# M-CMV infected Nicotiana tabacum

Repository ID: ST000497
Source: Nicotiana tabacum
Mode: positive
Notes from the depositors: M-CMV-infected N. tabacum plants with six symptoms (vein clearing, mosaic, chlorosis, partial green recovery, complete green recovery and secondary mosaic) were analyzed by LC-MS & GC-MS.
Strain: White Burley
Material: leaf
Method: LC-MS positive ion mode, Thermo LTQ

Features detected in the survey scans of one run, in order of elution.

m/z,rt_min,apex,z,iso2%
481.1,3.60,3.3e4,-,-
430.6,3.60,3.0e4,-,-
363.2,3.60,3.0e4,-,-
327.4,3.60,3.0e4,-,-
539.5,3.60,2.8e4,-,-
407.2,3.60,2.4e4,-,-
467.2,3.60,2.3e4,-,-
282.3,3.60,2.3e4,-,-
408.0,3.60,2.2e4,-,-
270.3,3.60,2.2e4,-,-
592.4,3.60,2.2e4,-,-
333.4,3.60,2.2e4,-,-
271.3,3.60,2.1e4,-,-
549.3,3.60,2.1e4,-,-
542.3,3.60,2.0e4,-,-
714.7,3.60,2.0e4,-,-
419.3,3.60,1.8e4,-,-
428.4,3.60,1.7e4,-,-
680.1,3.60,1.7e4,-,-
420.3,3.60,1.7e4,-,-
422.3,3.60,1.7e4,-,-
312.3,3.60,1.7e4,-,-
693.7,3.60,1.6e4,-,-
520.2,3.61,6.4e4,-,-
234.9,3.61,6.2e4,-,-
445.1,3.61,5.0e4,-,-
359.5,3.61,4.8e4,-,-
609.9,3.61,4.1e4,-,-
240.1,3.61,3.8e4,-,-
375.4,3.61,3.7e4,-,-
104.0,3.61,3.7e4,-,-
330.1,3.61,3.3e4,-,-
331.2,3.61,3.1e4,-,-
517.1,3.61,3.0e4,-,-
399.1,3.61,2.9e4,-,-
410.3,3.61,2.8e4,-,-
716.3,3.61,2.4e4,-,-
652.7,3.61,2.4e4,-,-
254.1,3.61,2.3e4,-,-
311.7,3.61,2.1e4,-,-
325.4,3.61,2.1e4,-,-
520.8,3.61,2.0e4,-,-
452.7,3.61,2.0e4,-,-
615.1,3.61,1.9e4,-,-
811.3,3.61,1.8e4,-,-
650.7,3.61,1.8e4,-,-
664.4,3.61,1.8e4,-,-
510.5,3.61,1.8e4,-,-
742.0,3.61,1.6e4,-,-
405.0,3.61,3.1e4,-,-
516.4,3.61,2.7e4,-,-
340.2,3.61,2.5e4,-,-
170.1,3.61,2.4e4,-,-
578.1,3.61,2.3e4,-,-
341.3,3.61,2.3e4,-,-
503.3,3.61,2.1e4,-,-
564.4,3.61,1.9e4,-,-
409.4,3.61,1.9e4,-,-
255.2,3.61,1.9e4,-,-
292.3,3.62,6.3e4,1,25
134.1,3.62,4.7e4,-,-
610.1,3.62,4.3e4,-,-
482.1,3.62,3.8e4,-,-
140.2,3.62,2.9e4,-,-
609.1,3.62,2.6e4,-,-
471.6,3.62,2.2e4,-,-
487.3,3.62,1.9e4,-,-
470.4,3.62,1.8e4,-,-
362.3,3.62,1.8e4,-,-
380.3,3.63,5.9e4,-,-
86.4,3.63,4.3e4,-,-
300.3,3.63,4.3e4,-,-
357.3,3.63,4.2e4,-,-
841.2,3.63,3.1e4,-,-
137.1,3.63,3.0e4,-,-
332.1,3.63,1.8e4,-,-
535.1,3.63,1.6e4,-,-
722.5,3.63,3.7e4,1,-
225.1,3.64,8.7e4,1,-
207.1,3.64,2.8e4,-,-
717.0,3.64,1.9e4,-,-
223.3,3.64,1.7e4,-,-
302.3,3.65,5.4e4,-,-
686.3,3.65,4.4e4,-,-
295.3,3.65,2.9e4,-,-
122.1,3.65,2.7e4,-,-
222.1,3.65,2.7e4,-,-
347.3,3.65,2.5e4,-,-
452.0,3.65,2.3e4,-,-
666.2,3.65,2.3e4,-,-
460.6,3.65,1.7e4,-,-
322.2,3.65,7.3e4,1,-
290.3,3.65,4.5e4,1,-
260.2,3.65,3.2e4,-,-
343.2,3.65,3.0e4,-,-
299.2,3.65,2.7e4,-,-
272.2,3.65,2.2e4,-,-
246.1,3.65,2.0e4,-,-
257.2,3.65,1.8e4,-,-
750.2,3.67,3.1e4,-,-
839.4,3.68,5.9e4,1,22
91.0,3.68,5.2e4,-,-
295.9,3.68,4.9e4,-,-
406.2,3.68,3.5e4,1,-
355.3,3.68,2.1e4,-,-
178.2,3.68,1.8e4,-,-
466.3,3.68,1.8e4,-,-
662.0,3.68,1.8e4,-,-
100.1,3.68,1.8e4,-,-
294.6,3.68,1.7e4,-,-
350.3,3.68,7.1e4,1,-
480.3,3.68,4.7e4,-,-
519.3,3.68,4.4e4,-,-
115.2,3.68,3.7e4,-,-
411.5,3.68,2.2e4,-,-
459.5,3.68,1.7e4,-,-
388.2,3.69,8.5e4,1,-
306.3,3.69,7.3e4,-,-
824.4,3.69,3.7e4,-,-
377.6,3.69,2.9e4,-,-
845.5,3.69,2.6e4,1,-
354.2,3.69,2.4e4,-,-
479.5,3.69,2.2e4,-,-
461.6,3.69,2.0e4,-,-
383.3,3.69,1.7e4,-,-
686.3,3.70,8.2e4,1,23
364.3,3.70,5.2e4,-,-
439.4,3.70,4.8e4,1,29
378.3,3.70,4.3e4,-,-
456.3,3.70,2.3e4,-,-
446.3,3.70,1.7e4,-,-
506.5,3.70,1.7e4,-,-
162.1,3.71,3.0e4,-,-
708.5,3.71,2.1e4,1,-
276.1,3.71,7.6e4,1,-
236.1,3.71,6.5e4,-,-
218.2,3.71,4.4e4,-,-
334.3,3.71,3.3e4,-,-
457.5,3.71,3.0e4,-,-
145.1,3.71,2.7e4,-,-
241.3,3.71,2.4e4,-,-
320.3,3.71,2.3e4,-,-
309.3,3.71,2.1e4,-,-
237.2,3.71,2.1e4,-,-
612.7,3.71,1.8e4,-,-
468.4,3.72,3.4e4,-,-
470.3,3.72,1.9e4,-,-
432.0,3.72,1.7e4,-,-
604.3,3.73,2.5e4,-,-
274.3,3.73,1.7e4,-,-
370.5,3.74,4.8e4,-,-
763.2,3.74,2.1e4,-,-
762.9,3.75,4.0e4,1,-
350.4,3.75,2.9e4,1,-
455.3,3.75,2.8e4,-,-
387.3,3.75,2.7e4,-,-
142.1,3.75,2.0e4,-,-
386.3,3.75,1.7e4,-,-
176.1,3.76,4.4e4,-,-
336.4,3.76,3.0e4,-,-
821.3,3.76,1.9e4,-,-
285.2,3.76,5.1e4,-,-
270.2,3.76,4.4e4,-,-
521.4,3.76,4.2e4,-,-
595.2,3.76,3.2e4,1,-
281.2,3.76,2.7e4,-,-
578.8,3.76,1.8e4,1,-
239.1,3.77,4.8e4,-,-
838.6,3.77,4.4e4,-,-
215.1,3.77,2.7e4,-,-
472.3,3.77,2.4e4,-,-
617.3,3.77,2.3e4,1,-
401.2,3.77,2.2e4,-,-
275.3,3.77,1.8e4,-,-
441.1,3.77,1.7e4,-,-
861.5,3.78,4.1e4,1,-
536.2,3.78,2.6e4,-,-
448.5,3.78,1.7e4,-,-
236.1,3.78,8.2e4,-,-
241.2,3.78,2.9e4,-,-
531.2,3.78,2.0e4,-,-
345.2,3.78,1.8e4,-,-
495.5,3.79,2.7e4,-,-
269.3,3.79,2.5e4,-,-
331.3,3.79,2.1e4,-,-
347.3,3.79,1.9e4,-,-
362.3,3.79,1.8e4,-,-
296.0,3.80,6.5e4,-,-
494.4,3.80,2.8e4,-,-
493.4,3.80,2.6e4,-,-
504.4,3.80,2.2e4,-,-
598.4,3.80,1.7e4,-,-
480.0,3.80,1.7e4,-,-
244.1,3.81,7.3e4,-,-
225.2,3.81,4.4e4,-,-
492.3,3.81,4.1e4,-,-
504.0,3.81,2.8e4,-,-
264.2,3.81,2.4e4,-,-
245.1,3.81,2.4e4,-,-
294.3,3.81,2.2e4,-,-
